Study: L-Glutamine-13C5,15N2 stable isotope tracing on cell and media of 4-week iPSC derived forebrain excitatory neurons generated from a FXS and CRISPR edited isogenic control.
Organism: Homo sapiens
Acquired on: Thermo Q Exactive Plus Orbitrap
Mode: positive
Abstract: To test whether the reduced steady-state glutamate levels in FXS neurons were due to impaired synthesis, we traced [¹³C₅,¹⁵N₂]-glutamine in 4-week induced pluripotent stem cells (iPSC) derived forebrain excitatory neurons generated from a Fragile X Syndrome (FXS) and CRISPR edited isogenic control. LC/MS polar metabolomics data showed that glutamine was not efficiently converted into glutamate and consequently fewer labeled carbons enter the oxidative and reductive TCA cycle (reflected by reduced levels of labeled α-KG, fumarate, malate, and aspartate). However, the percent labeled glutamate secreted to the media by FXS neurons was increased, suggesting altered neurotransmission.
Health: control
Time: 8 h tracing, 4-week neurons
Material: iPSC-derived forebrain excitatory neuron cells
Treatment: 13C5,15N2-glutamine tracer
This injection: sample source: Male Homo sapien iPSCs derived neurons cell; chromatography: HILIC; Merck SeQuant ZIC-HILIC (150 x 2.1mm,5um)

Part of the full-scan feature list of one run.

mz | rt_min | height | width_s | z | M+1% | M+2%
514.279 | 6.56 | 3.5e5 | 10 | - | - | -
160.035 | 6.56 | 2.8e5 | 13 | - | - | -
315.153 | 6.56 | 2.0e5 | 11 | - | - | -
142.123 | 6.56 | 1.3e5 | 27 | - | - | -
114.128 | 6.56 | 1.0e5 | 47 | - | - | -
75.076 | 6.56 | 9.7e4 | 10 | - | - | -
191.093 | 6.56 | 8.0e4 | 60 | - | - | -
75.058 | 6.56 | 7.4e4 | 26 | - | - | -
73.292 | 6.56 | 6.8e4 | 9 | - | - | -
116.063 | 6.59 | 4.0e5 | 10 | - | - | -
354.169 | 6.59 | 3.7e5 | 17 | 1 | 18 | -
141.066 | 6.59 | 2.6e5 | 121 | - | - | -
128.082 | 6.59 | 2.0e5 | 66 | - | - | -
75.056 | 6.59 | 1.4e5 | 117 | - | - | -
124.041 | 6.59 | 1.2e5 | 17 | - | - | -
397.144 | 6.59 | 1.2e5 | 10 | - | - | -
120.056 | 6.59 | 9.5e4 | 10 | - | - | -
141.077 | 6.59 | 7.0e4 | 11 | - | - | -
170.097 | 6.59 | 6.0e4 | 11 | - | - | -
195.113 | 6.59 | 5.8e4 | 10 | - | - | -
337.179 | 6.61 | 8.3e5 | 14 | 1 | 15 | -
101.071 | 6.61 | 4.7e5 | 81 | - | - | -
120.084 | 6.61 | 3.9e5 | 13 | - | - | -
137.082 | 6.61 | 3.4e5 | 60 | - | - | -
123.092 | 6.61 | 1.6e5 | 31 | - | - | -
168.113 | 6.61 | 1.4e5 | 100 | - | - | -
156.138 | 6.61 | 1.4e5 | 16 | - | - | -
179.093 | 6.61 | 1.3e5 | 109 | - | - | -
371.148 | 6.61 | 1.3e5 | 10 | - | - | -
96.056 | 6.61 | 1.0e5 | 64 | - | - | -
149.060 | 6.61 | 8.8e4 | 52 | - | - | -
112.040 | 6.61 | 8.5e4 | 9 | - | - | -
308.112 | 6.61 | 8.3e4 | 10 | - | - | -
126.128 | 6.61 | 6.4e4 | 11 | - | - | -
84.056 | 6.64 | 1.4e5 | 30 | - | - | -
610.183 | 6.64 | 1.3e5 | 24 | - | - | -
102.067 | 6.64 | 1.2e5 | 66 | - | - | -
237.196 | 6.64 | 1.2e5 | 77 | - | - | -
167.154 | 6.64 | 1.1e5 | 44 | - | - | -
153.077 | 6.64 | 9.7e4 | 102 | - | - | -
99.067 | 6.64 | 9.2e4 | 99 | - | - | -
174.112 | 6.64 | 8.5e4 | 49 | - | - | -
168.069 | 6.64 | 8.2e4 | 44 | - | - | -
186.196 | 6.64 | 7.8e4 | 11 | - | - | -
91.095 | 6.64 | 7.2e4 | 34 | - | - | -
189.114 | 6.64 | 6.5e4 | 14 | - | - | -
155.093 | 6.64 | 6.4e4 | 29 | - | - | -
388.098 | 6.66 | 4.8e5 | 17 | 1 | 21 | -
120.078 | 6.66 | 3.1e5 | 14 | - | - | -
71.063 | 6.66 | 1.4e5 | 9 | - | - | -
198.076 | 6.66 | 1.1e5 | 16 | - | - | -
309.165 | 6.66 | 1.1e5 | 26 | - | - | -
178.086 | 6.66 | 1.1e5 | 19 | - | - | -
156.150 | 6.66 | 9.7e4 | 74 | - | - | -
262.069 | 6.66 | 9.5e4 | 14 | - | - | -
171.153 | 6.66 | 9.0e4 | 30 | - | - | -
316.137 | 6.66 | 8.9e4 | 33 | - | - | -
555.221 | 6.66 | 7.5e4 | 11 | - | - | -
169.109 | 6.66 | 6.1e4 | 16 | - | - | -
577.204 | 6.68 | 3.9e5 | 11 | - | - | -
327.158 | 6.68 | 2.5e5 | 13 | - | - | -
116.084 | 6.68 | 2.4e5 | 13 | - | - | -
189.123 | 6.68 | 1.8e5 | 16 | - | - | -
116.032 | 6.68 | 1.7e5 | 10 | - | - | -
159.149 | 6.68 | 1.3e5 | 114 | - | - | -
144.081 | 6.68 | 1.3e5 | 14 | - | - | -
278.248 | 6.68 | 1.2e5 | 89 | - | - | -
165.047 | 6.68 | 1.0e5 | 10 | - | - | -
201.160 | 6.68 | 9.6e4 | 20 | - | - | -
154.087 | 6.68 | 9.0e4 | 67 | - | - | -
158.092 | 6.71 | 8.4e5 | 13 | - | - | -
95.061 | 6.71 | 7.0e5 | 79 | - | - | -
178.123 | 6.71 | 3.7e5 | 209 | - | - | -
171.075 | 6.71 | 2.5e5 | 14 | - | - | -
88.113 | 6.71 | 2.3e5 | 39 | - | - | -
160.076 | 6.71 | 2.2e5 | 16 | - | - | -
163.098 | 6.71 | 2.2e5 | 57 | - | - | -
142.096 | 6.71 | 2.0e5 | 14 | - | - | -
420.179 | 6.71 | 1.5e5 | 10 | - | - | -
103.055 | 6.71 | 1.5e5 | 14 | - | - | -
109.102 | 6.71 | 1.3e5 | 73 | - | - | -
71.061 | 6.71 | 1.2e5 | 10 | - | - | -
185.092 | 6.71 | 1.1e5 | 112 | - | - | -
170.092 | 6.71 | 1.0e5 | 39 | - | - | -
401.102 | 6.71 | 1.0e5 | 10 | - | - | -
83.086 | 6.71 | 9.2e4 | 27 | - | - | -
134.060 | 6.71 | 8.2e4 | 20 | - | - | -
106.065 | 6.71 | 8.1e4 | 16 | - | - | -
84.064 | 6.71 | 8.1e4 | 11 | - | - | -
193.095 | 6.71 | 7.5e4 | 16 | - | - | -
121.065 | 6.73 | 6.7e5 | 13 | - | - | -
260.072 | 6.73 | 4.0e5 | 20 | - | - | -
164.071 | 6.73 | 3.9e5 | 16 | - | - | -
132.081 | 6.73 | 3.4e5 | 13 | - | - | -
365.105 | 6.73 | 3.3e5 | 26 | - | - | -
370.164 | 6.73 | 3.0e5 | 11 | - | - | -
206.081 | 6.73 | 2.5e5 | 13 | - | - | -
208.097 | 6.73 | 1.6e5 | 14 | - | - | -
187.098 | 6.73 | 1.3e5 | 10 | - | - | -
211.105 | 6.73 | 9.8e4 | 7 | - | - | -
108.081 | 6.73 | 9.1e4 | 60 | - | - | -
115.095 | 6.73 | 7.5e4 | 53 | - | - | -
144.077 | 6.73 | 6.7e4 | 10 | - | - | -
223.108 | 6.75 | 6.5e5 | 13 | - | - | -
204.063 | 6.75 | 4.2e5 | 13 | - | - | -
183.078 | 6.75 | 3.7e5 | 16 | - | - | -
137.060 | 6.75 | 2.3e5 | 14 | - | - | -
445.165 | 6.75 | 2.2e5 | 14 | - | - | -
455.185 | 6.75 | 1.9e5 | 14 | - | - | -
403.189 | 6.75 | 1.3e5 | 16 | - | - | -
275.103 | 6.75 | 1.2e5 | 20 | - | - | -
166.064 | 6.75 | 1.1e5 | 57 | - | - | -
177.113 | 6.75 | 9.0e4 | 63 | - | - | -
591.153 | 6.75 | 8.8e4 | 16 | - | - | -
620.209 | 6.75 | 5.4e4 | 11 | - | - | -
318.109 | 6.78 | 2.7e5 | 11 | - | - | -
242.019 | 6.78 | 2.1e5 | 14 | - | - | -
566.198 | 6.78 | 1.2e5 | 10 | - | - | -
220.098 | 6.78 | 1.2e5 | 16 | - | - | -
407.106 | 6.78 | 1.2e5 | 14 | - | - | -
107.049 | 6.78 | 1.2e5 | 19 | - | - | -
109.065 | 6.78 | 1.2e5 | 13 | - | - | -
260.058 | 6.78 | 1.1e5 | 11 | - | - | -
146.154 | 6.78 | 9.8e4 | 79 | - | - | -
165.113 | 6.78 | 5.7e4 | 14 | - | - | -
293.057 | 6.80 | 6.1e5 | 11 | - | - | -
436.175 | 6.80 | 5.1e5 | 10 | 1 | 26 | -
429.101 | 6.80 | 2.9e5 | 14 | - | - | -
437.133 | 6.80 | 1.7e5 | 10 | - | - | -
136.071 | 6.80 | 1.3e5 | 6 | - | - | -
426.151 | 6.80 | 1.2e5 | 14 | - | - | -
252.163 | 6.80 | 1.1e5 | 41 | - | - | -
267.072 | 6.80 | 9.4e4 | 11 | - | - | -
213.160 | 6.80 | 8.9e4 | 66 | - | - | -
212.085 | 6.80 | 8.8e4 | 14 | - | - | -
261.121 | 6.80 | 7.2e4 | 14 | - | - | -
300.159 | 6.83 | 3.9e5 | 10 | - | - | -
89.108 | 6.83 | 2.6e5 | 31 | - | - | -
299.065 | 6.83 | 2.2e5 | 10 | - | - | -
222.043 | 6.83 | 2.0e5 | 19 | - | - | -
368.425 | 6.83 | 8.1e4 | 49 | - | - | -
140.107 | 6.83 | 7.5e4 | 24 | - | - | -
632.156 | 6.83 | 7.1e4 | 7 | - | - | -
161.096 | 6.83 | 5.6e4 | 13 | - | - | -
248.027 | 6.85 | 2.2e5 | 11 | - | - | -
286.104 | 6.85 | 1.7e5 | 19 | - | - | -
285.069 | 6.85 | 1.1e5 | 10 | - | - | -
195.113 | 6.85 | 7.2e4 | 7 | - | - | -
156.991 | 6.85 | 6.9e4 | 20 | - | - | -
129.139 | 6.85 | 5.9e4 | 13 | - | - | -
144.982 | 6.87 | 4.6e5 | 83 | - | - | -
118.123 | 6.87 | 2.3e5 | 23 | - | - | -
376.175 | 6.87 | 1.5e5 | 10 | - | - | -
302.081 | 6.87 | 9.0e4 | 17 | - | - | -
255.134 | 6.87 | 8.0e4 | 7 | - | - | -
200.128 | 6.87 | 5.4e4 | 10 | - | - | -
187.144 | 6.90 | 1.5e5 | 14 | - | - | -
213.123 | 6.90 | 1.3e5 | 77 | - | - | -
201.160 | 6.90 | 6.1e4 | 9 | - | - | -
251.160 | 6.92 | 6.9e5 | 84 | - | - | -
114.128 | 6.92 | 1.1e5 | 67 | - | - | -
141.077 | 6.92 | 5.7e4 | 17 | - | - | -
333.169 | 6.95 | 2.6e5 | 17 | - | - | -
244.064 | 6.95 | 2.2e5 | 9 | - | - | -
192.087 | 6.95 | 2.2e5 | 14 | - | - | -
89.071 | 6.95 | 1.6e5 | 110 | - | - | -
224.092 | 6.95 | 7.4e4 | 14 | - | - | -
131.060 | 6.95 | 6.9e4 | 11 | - | - | -
389.101 | 6.95 | 6.7e4 | 9 | - | - | -
205.108 | 6.95 | 6.0e4 | 30 | - | - | -
124.044 | 6.95 | 5.7e4 | 9 | - | - | -
286.310 | 6.95 | 4.4e4 | 10 | - | - | -
148.097 | 6.97 | 4.3e5 | 87 | - | - | -
343.190 | 6.97 | 3.3e5 | 14 | - | - | -
101.108 | 6.97 | 3.1e5 | 74 | - | - | -
360.180 | 6.97 | 2.4e5 | 14 | - | - | -
193.144 | 6.97 | 1.1e5 | 113 | - | - | -
200.058 | 6.97 | 9.4e4 | 11 | - | - | -
85.040 | 6.97 | 8.5e4 | 36 | - | - | -
154.990 | 6.97 | 7.9e4 | 19 | - | - | -
188.128 | 6.97 | 7.5e4 | 10 | - | - | -
178.108 | 6.97 | 7.4e4 | 44 | - | - | -
163.110 | 6.99 | 7.4e5 | 11 | - | - | -
148.043 | 6.99 | 6.0e5 | 13 | - | - | -
102.092 | 6.99 | 5.3e5 | 9 | - | - | -
110.072 | 6.99 | 5.0e5 | 13 | - | - | -
139.018 | 6.99 | 4.4e5 | 86 | - | - | -
103.039 | 6.99 | 2.7e5 | 11 | - | - | -
146.980 | 6.99 | 2.3e5 | 80 | - | - | -
278.101 | 6.99 | 2.0e5 | 14 | - | - | -
105.045 | 6.99 | 1.1e5 | 26 | - | - | -
204.087 | 6.99 | 1.1e5 | 51 | - | - | -
279.093 | 6.99 | 8.7e4 | 83 | - | - | -
165.068 | 6.99 | 8.1e4 | 24 | - | - | -
150.066 | 6.99 | 7.9e4 | 44 | - | - | -
154.123 | 6.99 | 7.1e4 | 31 | - | - | -
137.984 | 6.99 | 7.1e4 | 11 | - | - | -
114.105 | 6.99 | 5.7e4 | 14 | - | - | -
186.961 | 6.99 | 5.6e4 | 7 | - | - | -
128.954 | 7.02 | 7.9e5 | 14 | - | - | -
536.165 | 7.02 | 8.1e4 | 40 | - | - | -
186.076 | 7.02 | 7.2e4 | 11 | - | - | -
453.343 | 7.02 | 5.4e4 | 11 | - | - | -
167.118 | 7.02 | 5.1e4 | 30 | - | - | -
162.124 | 7.04 | 3.6e5 | 9 | - | - | -
162.046 | 7.04 | 2.1e5 | 13 | - | - | -
144.928 | 7.04 | 2.1e5 | 16 | - | - | -
227.175 | 7.04 | 1.7e5 | 116 | - | - | -
162.178 | 7.04 | 1.6e5 | 13 | - | - | -
162.096 | 7.04 | 1.6e5 | 14 | - | - | -
180.045 | 7.04 | 1.2e5 | 27 | - | - | -
183.160 | 7.04 | 9.6e4 | 51 | - | - | -
186.160 | 7.04 | 9.6e4 | 46 | - | - | -
225.116 | 7.04 | 8.4e4 | 16 | - | - | -
184.133 | 7.04 | 6.4e4 | 17 | - | - | -
162.103 | 7.07 | 6.3e5 | 10 | - | - | -
162.093 | 7.07 | 2.0e5 | 11 | - | - | -
97.992 | 7.07 | 1.3e5 | 26 | - | - | -
193.134 | 7.07 | 1.2e5 | 113 | - | - | -
166.064 | 7.07 | 1.2e5 | 20 | - | - | -
149.060 | 7.07 | 1.1e5 | 44 | - | - | -
169.134 | 7.07 | 1.1e5 | 67 | - | - | -
228.015 | 7.07 | 9.3e4 | 9 | - | - | -
85.029 | 7.07 | 9.2e4 | 11 | - | - | -
101.060 | 7.07 | 5.9e4 | 23 | - | - | -
218.102 | 7.09 | 3.2e5 | 30 | - | - | -
416.373 | 7.09 | 2.1e5 | 50 | 1 | 26 | -
146.118 | 7.09 | 1.9e5 | 13 | - | - | -
339.264 | 7.09 | 1.2e5 | 31 | - | - | -
186.196 | 7.09 | 7.3e4 | 26 | - | - | -
320.098 | 7.09 | 6.3e4 | 11 | - | - | -
113.060 | 7.09 | 3.9e4 | 17 | - | - | -
133.076 | 7.11 | 6.9e4 | 14 | - | - | -
204.009 | 7.14 | 4.8e5 | 11 | - | - | -
428.275 | 7.14 | 2.0e5 | 16 | - | - | -
225.991 | 7.14 | 1.8e5 | 10 | - | - | -
125.038 | 7.14 | 1.6e5 | 50 | - | - | -
280.103 | 7.14 | 1.5e5 | 10 | - | - | -
207.107 | 7.14 | 1.1e5 | 86 | - | - | -
397.045 | 7.14 | 1.1e5 | 9 | - | - | -
421.105 | 7.14 | 1.1e5 | 9 | - | - | -
375.063 | 7.14 | 9.9e4 | 9 | - | - | -
172.169 | 7.14 | 8.3e4 | 30 | - | - | -
284.331 | 7.14 | 6.3e4 | 16 | - | - | -
302.196 | 7.14 | 5.4e4 | 10 | - | - | -
141.051 | 7.14 | 5.0e4 | 10 | - | - | -
362.081 | 7.14 | 4.9e4 | 7 | - | - | -
324.217 | 7.14 | 4.9e4 | 14 | - | - | -
102.055 | 7.16 | 3.7e5 | 19 | - | - | -
181.008 | 7.16 | 3.5e5 | 9 | - | - | -
172.097 | 7.16 | 2.3e5 | 109 | - | - | -
298.103 | 7.16 | 1.7e5 | 10 | - | - | -
151.023 | 7.16 | 1.1e5 | 10 | - | - | -
229.049 | 7.16 | 1.1e5 | 10 | - | - | -
375.050 | 7.16 | 9.0e4 | 6 | - | - | -
191.093 | 7.16 | 7.3e4 | 14 | - | - | -
201.160 | 7.16 | 6.7e4 | 13 | - | - | -
404.152 | 7.16 | 5.3e4 | 7 | - | - | -
180.113 | 7.16 | 5.3e4 | 14 | - | - | -
73.077 | 7.18 | 5.3e5 | 7 | - | - | -
74.024 | 7.18 | 3.6e5 | 13 | - | - | -
75.027 | 7.18 | 2.6e5 | 11 | - | - | -
167.053 | 7.18 | 1.4e5 | 20 | - | - | -
368.036 | 7.18 | 8.8e4 | 6 | - | - | -
292.035 | 7.18 | 6.3e4 | 14 | - | - | -
114.075 | 7.18 | 4.7e4 | 7 | - | - | -
110.072 | 7.21 | 5.3e5 | 21 | - | - | -
340.099 | 7.21 | 1.7e5 | 14 | - | - | -
105.045 | 7.21 | 1.1e5 | 17 | - | - | -
150.128 | 7.21 | 8.2e4 | 34 | - | - | -
184.108 | 7.21 | 7.8e4 | 17 | - | - | -
97.085 | 7.21 | 6.3e4 | 14 | - | - | -
387.161 | 7.21 | 5.5e4 | 7 | - | - | -
185.165 | 7.21 | 5.4e4 | 11 | - | - | -
116.107 | 7.23 | 2.3e5 | 61 | - | - | -
175.108 | 7.23 | 1.9e5 | 14 | - | - | -
268.177 | 7.23 | 9.7e4 | 34 | - | - | -
257.153 | 7.23 | 9.3e4 | 6 | - | - | -
71.061 | 7.23 | 7.3e4 | 32 | - | - | -
269.211 | 7.23 | 6.4e4 | 11 | - | - | -
143.118 | 7.23 | 6.2e4 | 34 | - | - | -
207.124 | 7.23 | 5.2e4 | 21 | - | - | -
466.188 | 7.26 | 3.2e5 | 6 | - | - | -
299.065 | 7.26 | 3.2e5 | 10 | - | - | -
286.129 | 7.26 | 2.5e5 | 11 | - | - | -
157.134 | 7.26 | 2.4e5 | 17 | - | - | -
353.191 | 7.26 | 1.4e5 | 19 | - | - | -
372.070 | 7.26 | 1.2e5 | 11 | - | - | -
259.092 | 7.26 | 1.0e5 | 7 | - | - | -
181.097 | 7.26 | 8.9e4 | 67 | - | - | -
126.128 | 7.26 | 8.0e4 | 24 | - | - | -
357.023 | 7.26 | 7.5e4 | 9 | - | - | -
96.056 | 7.26 | 6.4e4 | 16 | - | - | -
301.093 | 7.26 | 5.5e4 | 13 | - | - | -
129.102 | 7.28 | 7.3e5 | 44 | - | - | -
366.062 | 7.28 | 1.5e5 | 17 | - | - | -
207.080 | 7.28 | 1.2e5 | 9 | - | - | -
293.057 | 7.28 | 1.0e5 | 10 | - | - | -
161.096 | 7.28 | 9.8e4 | 27 | - | - | -
177.113 | 7.28 | 8.9e4 | 31 | - | - | -
127.050 | 7.28 | 7.7e4 | 52 | - | - | -
213.160 | 7.28 | 7.1e4 | 29 | - | - | -
165.113 | 7.28 | 6.6e4 | 29 | - | - | -
115.125 | 7.28 | 4.8e4 | 10 | - | - | -
284.164 | 7.30 | 2.0e5 | 14 | - | - | -
432.079 | 7.30 | 1.8e5 | 13 | - | - | -
213.094 | 7.30 | 1.4e5 | 16 | - | - | -
112.040 | 7.30 | 8.6e4 | 40 | - | - | -
244.064 | 7.33 | 2.2e5 | 11 | - | - | -
212.085 | 7.33 | 1.7e5 | 17 | - | - | -
112.076 | 7.33 | 1.3e5 | 66 | - | - | -
163.133 | 7.33 | 1.0e5 | 33 | - | - | -
122.060 | 7.33 | 7.6e4 | 47 | - | - | -
400.244 | 7.33 | 6.8e4 | 17 | - | - | -
200.008 | 7.33 | 5.7e4 | 9 | - | - | -
208.064 | 7.35 | 4.3e5 | 11 | - | - | -
292.085 | 7.35 | 3.7e5 | 10 | - | - | -
713.067 | 7.35 | 2.7e5 | 10 | - | - | -
80.948 | 7.35 | 2.4e5 | 21 | - | - | -
711.070 | 7.35 | 2.2e5 | 9 | - | - | -
715.064 | 7.35 | 2.1e5 | 10 | - | - | -
338.050 | 7.35 | 1.5e5 | 10 | - | - | -
212.104 | 7.35 | 1.3e5 | 17 | - | - | -
325.052 | 7.35 | 1.3e5 | 13 | - | - | -
444.057 | 7.35 | 1.2e5 | 7 | - | - | -
497.060 | 7.35 | 1.0e5 | 6 | - | - | -
336.053 | 7.35 | 7.8e4 | 7 | - | - | -
196.007 | 7.35 | 7.5e4 | 11 | - | - | -
285.047 | 7.35 | 7.2e4 | 7 | - | - | -
501.054 | 7.35 | 7.1e4 | 6 | - | - | -
210.076 | 7.35 | 6.5e4 | 9 | - | - | -
189.113 | 7.35 | 6.4e4 | 21 | - | - | -
228.087 | 7.38 | 6.6e5 | 10 | - | - | -
186.076 | 7.38 | 5.1e5 | 10 | - | - | -
198.011 | 7.38 | 1.7e5 | 19 | - | - | -
340.047 | 7.38 | 1.4e5 | 7 | - | - | -
178.074 | 7.38 | 1.3e5 | 23 | - | - | -
200.092 | 7.38 | 1.3e5 | 24 | - | - | -
709.072 | 7.38 | 1.2e5 | 9 | - | - | -
156.984 | 7.38 | 1.1e5 | 14 | - | - | -
499.057 | 7.38 | 1.1e5 | 7 | - | - | -
448.050 | 7.38 | 8.8e4 | 7 | - | - | -
122.097 | 7.38 | 8.8e4 | 30 | - | - | -
82.945 | 7.38 | 8.7e4 | 17 | - | - | -
298.130 | 7.38 | 8.0e4 | 7 | - | - | -
354.102 | 7.38 | 7.2e4 | 9 | - | - | -
365.207 | 7.38 | 7.2e4 | 7 | - | - | -
164.070 | 7.38 | 6.9e4 | 7 | - | - | -
206.067 | 7.38 | 5.7e4 | 10 | - | - | -
223.075 | 7.38 | 5.6e4 | 11 | - | - | -
214.108 | 7.40 | 1.8e5 | 29 | - | - | -
386.092 | 7.40 | 1.5e5 | 14 | - | - | -
717.060 | 7.40 | 1.2e5 | 9 | - | - | -
263.069 | 7.40 | 1.2e5 | 13 | - | - | -
183.086 | 7.40 | 1.0e5 | 14 | - | - | -
236.113 | 7.40 | 9.9e4 | 17 | - | - | -
198.076 | 7.40 | 8.9e4 | 16 | - | - | -
310.130 | 7.40 | 8.3e4 | 7 | - | - | -
383.217 | 7.40 | 8.1e4 | 27 | - | - | -
194.010 | 7.40 | 8.0e4 | 10 | - | - | -
388.107 | 7.40 | 7.0e4 | 9 | - | - | -
132.056 | 7.40 | 6.2e4 | 37 | - | - | -
158.154 | 7.42 | 8.3e5 | 31 | - | - | -
239.139 | 7.42 | 3.6e5 | 34 | - | - | -
196.098 | 7.42 | 3.5e5 | 26 | - | - | -
174.998 | 7.42 | 2.0e5 | 10 | - | - | -
277.199 | 7.42 | 1.8e5 | 29 | - | - | -
236.104 | 7.42 | 1.6e5 | 6 | - | - | -
236.998 | 7.42 | 1.4e5 | 9 | - | - | -
220.133 | 7.42 | 9.1e4 | 49 | - | - | -
165.077 | 7.42 | 7.8e4 | 30 | - | - | -
540.091 | 7.42 | 7.7e4 | 6 | - | - | -
184.030 | 7.42 | 7.1e4 | 17 | - | - | -
153.066 | 7.42 | 6.8e4 | 13 | - | - | -
152.057 | 7.42 | 5.9e4 | 16 | - | - | -
167.082 | 7.45 | 2.9e5 | 119 | - | - | -
226.108 | 7.45 | 2.9e5 | 16 | - | - | -
130.123 | 7.45 | 1.5e5 | 107 | - | - | -
231.145 | 7.45 | 1.2e5 | 10 | - | - | -
182.033 | 7.45 | 1.2e5 | 29 | - | - | -
164.082 | 7.45 | 1.1e5 | 39 | - | - | -
357.112 | 7.45 | 1.0e5 | 6 | - | - | -
168.069 | 7.45 | 9.6e4 | 30 | - | - | -
154.123 | 7.45 | 9.1e4 | 14 | - | - | -
518.109 | 7.45 | 8.4e4 | 6 | - | - | -
228.171 | 7.45 | 6.9e4 | 13 | - | - | -
133.076 | 7.45 | 6.4e4 | 10 | - | - | -
98.080 | 7.45 | 6.2e4 | 23 | - | - | -
198.128 | 7.45 | 6.0e4 | 23 | - | - | -
205.068 | 7.47 | 8.3e5 | 19 | - | - | -
74.061 | 7.47 | 8.0e5 | 7 | - | - | -
73.077 | 7.47 | 6.0e5 | 27 | - | - | -
284.197 | 7.47 | 2.3e5 | 9 | - | - | -
322.089 | 7.47 | 1.2e5 | 9 | - | - | -
125.038 | 7.47 | 1.2e5 | 13 | - | - | -
248.113 | 7.47 | 7.9e4 | 14 | - | - | -
326.082 | 7.49 | 7.2e5 | 10 | - | - | -
266.123 | 7.49 | 3.5e5 | 14 | - | - | -
233.107 | 7.49 | 1.8e5 | 14 | - | - | -
342.056 | 7.49 | 1.5e5 | 7 | - | - | -
